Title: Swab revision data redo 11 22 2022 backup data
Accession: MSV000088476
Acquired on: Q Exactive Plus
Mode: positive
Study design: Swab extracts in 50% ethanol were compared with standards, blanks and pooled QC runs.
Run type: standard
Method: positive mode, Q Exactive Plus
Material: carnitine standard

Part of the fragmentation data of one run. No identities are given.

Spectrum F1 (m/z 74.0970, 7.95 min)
strong (>30%): 74.0970
medium (5-30%): 56.0502 57.0455 57.0706 58.0659 59.0737
weak (<5%): 57.0343 71.0621

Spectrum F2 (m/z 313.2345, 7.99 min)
strong (>30%): 313.2343
medium (5-30%): 91.0547 149.0231
weak (<5%): 57.9475 226.8792 238.1604

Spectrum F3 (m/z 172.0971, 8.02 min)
strong (>30%): 84.0449 112.0760 126.0914 154.0862 172.0954
medium (5-30%): 55.0185 60.0452 69.0705 70.0657 72.0449 74.0243 76.0399 84.0812 86.0604 86.0968 87.0445 97.0651 98.0605 98.0967 109.0650 126.1279 127.0503 130.0500 130.0863 154.1221
weak (<5%): 81.0703 113.0598 116.0705

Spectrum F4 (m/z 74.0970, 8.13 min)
strong (>30%): 74.0970
medium (5-30%): 56.0503 57.0455 57.0706 58.0659 59.0737
weak (<5%): 57.0343

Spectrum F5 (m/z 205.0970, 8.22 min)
strong (>30%): 164.0703 205.0955
medium (5-30%): 61.0404 67.0548 81.0338 84.9603 93.0705 98.9870 107.0492 110.0601 113.9640 120.0445 121.0648 121.1017 122.0601 131.0497 136.0752 141.0654 144.9920 145.0764 146.0600 149.0233 160.0396 160.0759 186.0187 187.0871 188.0345 188.0693

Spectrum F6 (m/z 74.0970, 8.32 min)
strong (>30%): 74.0970
medium (5-30%): 56.0502 57.0455 57.0706 58.0659 59.0737
weak (<5%): 57.0343

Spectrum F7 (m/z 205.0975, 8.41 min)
strong (>30%): 131.0491 164.0703 205.0956
medium (5-30%): 55.0187 67.0547 81.0454 81.0702 84.9604 94.0655 98.9867 106.0657 110.0602 113.9638 120.0444 122.0602 132.0814 144.9917 145.0758 146.0599 147.0553 149.0231 159.0917 160.0761 163.0018 187.0868 188.0343 188.0705
weak (<5%): 72.9378

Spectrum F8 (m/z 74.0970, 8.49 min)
strong (>30%): 74.0970
medium (5-30%): 56.0502 57.0455 57.0706 58.0659 59.0737
weak (<5%): 57.0342 69.5524

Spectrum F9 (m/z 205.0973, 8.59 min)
strong (>30%): 164.0703 205.0956
medium (5-30%): 67.0548 92.0502 105.0706 110.0601 113.9640 120.0441 122.0598 131.0492 141.0658 146.0599 147.0552 149.0232 160.0761 177.1017 187.0863 188.0341 188.0698
weak (<5%): 84.9599 120.0808 121.0645 132.0801 144.0641 154.9903 159.0912 160.1117 186.0178

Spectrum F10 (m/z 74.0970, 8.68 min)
strong (>30%): 74.0970
medium (5-30%): 57.0455 57.0706 58.0659 59.0737
weak (<5%): 56.0503 57.0342

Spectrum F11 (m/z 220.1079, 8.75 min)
strong (>30%): 220.1108
medium (5-30%): 66.8893 69.0340 91.0546 93.0451 105.0339 105.0704 106.0656 106.9665 107.0491 108.0561 109.0757 114.0662 121.0647 131.0495 135.0550 137.9230 140.0694 148.9890 149.0814 155.9336 160.0752 168.9145 174.0915 174.1280 177.9664 178.9490 202.0858

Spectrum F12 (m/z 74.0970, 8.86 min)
strong (>30%): 74.0970
medium (5-30%): 57.0455 57.0706 58.0658 59.0737
weak (<5%): 56.0502 57.0342

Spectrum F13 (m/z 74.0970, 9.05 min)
strong (>30%): 74.0970
medium (5-30%): 57.0455 57.0706 58.0659 59.0737
weak (<5%): 56.0502 57.0343

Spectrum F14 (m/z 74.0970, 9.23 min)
strong (>30%): 74.0970
medium (5-30%): 57.0455 57.0706 58.0658 59.0737
weak (<5%): 56.0502 57.0342

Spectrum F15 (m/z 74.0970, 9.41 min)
strong (>30%): 74.0970
medium (5-30%): 57.0455 57.0706 58.0659 59.0737
weak (<5%): 56.0503

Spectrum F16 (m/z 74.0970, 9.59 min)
strong (>30%): 74.0970
medium (5-30%): 57.0706 58.0659 59.0737
weak (<5%): 56.0502 57.0454

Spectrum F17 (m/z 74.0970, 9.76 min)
strong (>30%): 74.0970
medium (5-30%): 57.0455 57.0706 58.0659 59.0737
weak (<5%): 56.0503 69.4052

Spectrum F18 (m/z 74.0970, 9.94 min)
strong (>30%): 74.0970
medium (5-30%): 58.0659 59.0737
weak (<5%): 56.0503 57.0455 57.0706

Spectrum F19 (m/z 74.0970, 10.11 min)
strong (>30%): 74.0970
medium (5-30%): 58.0659 59.0737
weak (<5%): 56.0503 57.0455 57.0706

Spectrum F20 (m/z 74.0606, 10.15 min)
strong (>30%): 57.0706 58.0659 59.0737
medium (5-30%): 56.0503 57.0455 74.0607

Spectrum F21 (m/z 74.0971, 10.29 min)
strong (>30%): 74.0970
medium (5-30%): 58.0659 59.0737
weak (<5%): 56.0502 57.0455 57.0706

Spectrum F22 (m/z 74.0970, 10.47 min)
strong (>30%): 74.0970
medium (5-30%): 58.0659 59.0737
weak (<5%): 56.0502 57.0455 57.0706

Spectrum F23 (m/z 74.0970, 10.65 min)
strong (>30%): 74.0970
medium (5-30%): 58.0659 59.0737
weak (<5%): 56.0503 57.0455 57.0706

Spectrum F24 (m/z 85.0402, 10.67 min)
strong (>30%): 58.0659 68.0501 85.0402
weak (<5%): 56.0502

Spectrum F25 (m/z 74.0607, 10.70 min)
strong (>30%): 58.0659 59.0737 74.0607
medium (5-30%): 56.0503 57.0455 57.0707

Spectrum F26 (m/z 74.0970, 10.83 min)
strong (>30%): 74.0970
medium (5-30%): 58.0659 59.0737
weak (<5%): 56.0502 57.0455 57.0706

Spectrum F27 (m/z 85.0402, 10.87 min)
strong (>30%): 58.0659 68.0501 85.0401
weak (<5%): 57.0455

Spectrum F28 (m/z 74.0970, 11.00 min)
strong (>30%): 74.0970
medium (5-30%): 58.0659 59.0737
weak (<5%): 56.0502 57.0454 57.0707

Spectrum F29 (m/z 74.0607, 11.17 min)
strong (>30%): 58.0659 59.0737 74.0607
medium (5-30%): 56.0502 57.0455 57.0706

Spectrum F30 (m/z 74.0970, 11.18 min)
strong (>30%): 74.0970
medium (5-30%): 58.0659 59.0737
weak (<5%): 56.0502 57.0455 57.0706

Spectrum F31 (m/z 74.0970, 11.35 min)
strong (>30%): 74.0970
medium (5-30%): 56.0502 57.0455 58.0659 59.0737
weak (<5%): 57.0707

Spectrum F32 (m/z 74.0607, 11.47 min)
strong (>30%): 58.0659 59.0737 74.0607
medium (5-30%): 56.0502 57.0455 57.0706

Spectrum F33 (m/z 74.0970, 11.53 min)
strong (>30%): 74.0970
medium (5-30%): 58.0659 59.0737
weak (<5%): 56.0503 57.0455 57.0706

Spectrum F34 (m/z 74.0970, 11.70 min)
strong (>30%): 74.0970
medium (5-30%): 56.0502 57.0454 58.0659 59.0737
weak (<5%): 57.0706 71.0726

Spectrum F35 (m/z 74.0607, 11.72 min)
strong (>30%): 56.0502 58.0659 59.0737 74.0606
medium (5-30%): 57.0455 57.0706

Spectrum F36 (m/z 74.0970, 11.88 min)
strong (>30%): 74.0970
medium (5-30%): 58.0659 59.0737
weak (<5%): 56.0502 57.0455 57.0706

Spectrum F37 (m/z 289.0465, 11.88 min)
strong (>30%): 193.9987 217.0145 289.0462
medium (5-30%): 112.0508
weak (<5%): 62.9298 102.0661 122.9619 123.9823 175.9882 203.9940 233.9132

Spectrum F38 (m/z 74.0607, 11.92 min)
strong (>30%): 58.0659 59.0737 74.0607
medium (5-30%): 56.0503 57.0455 57.0707

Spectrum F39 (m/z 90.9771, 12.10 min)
strong (>30%): 65.0392 73.0846
medium (5-30%): 72.0241

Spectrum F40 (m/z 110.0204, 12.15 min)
strong (>30%): 77.9993 87.0045
medium (5-30%): 72.9376 110.0203
weak (<5%): 57.8990 64.9010 66.8873 68.9662 68.9940 90.9482 96.0097 98.0142 99.0139

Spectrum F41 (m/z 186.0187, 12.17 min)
strong (>30%): 84.9602 98.9870
medium (5-30%): 56.9655 83.0861 102.9706 115.9539 116.9974 125.9864 135.0079 140.0132 140.1070 144.9921 163.0026 168.1019 186.0188
weak (<5%): 55.0550 59.9413 84.0449 101.9866 114.9564 116.9727 126.0550 132.9570 133.9639 141.0656 143.9966 158.0237 169.0604

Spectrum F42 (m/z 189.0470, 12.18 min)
strong (>30%): 101.0200 119.0304 147.0251 170.0411
medium (5-30%): 84.9602 113.9641 118.0464 118.9496 119.9574 120.9650 121.9730 124.0360 129.0146 137.0408 142.0463 143.0413 143.9814 161.0519 165.0357 179.0627 184.0679
weak (<5%): 83.0096 84.0450 102.9548 136.9595 140.9517 141.9591 189.0470

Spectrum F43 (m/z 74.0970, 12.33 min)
strong (>30%): 57.0706 74.0970
medium (5-30%): 56.0502 57.0343 57.0455
weak (<5%): 53.0031 58.0659 59.0737 71.0045

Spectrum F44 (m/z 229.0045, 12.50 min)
strong (>30%): 158.9880 201.0099
medium (5-30%): 80.9456 115.9823 140.9773 168.9724 182.9992 186.9827
weak (<5%): 82.0656 84.0811 98.9561 116.9665 124.0759 125.0711 158.0040 181.0966 182.0037 183.9832 229.0043
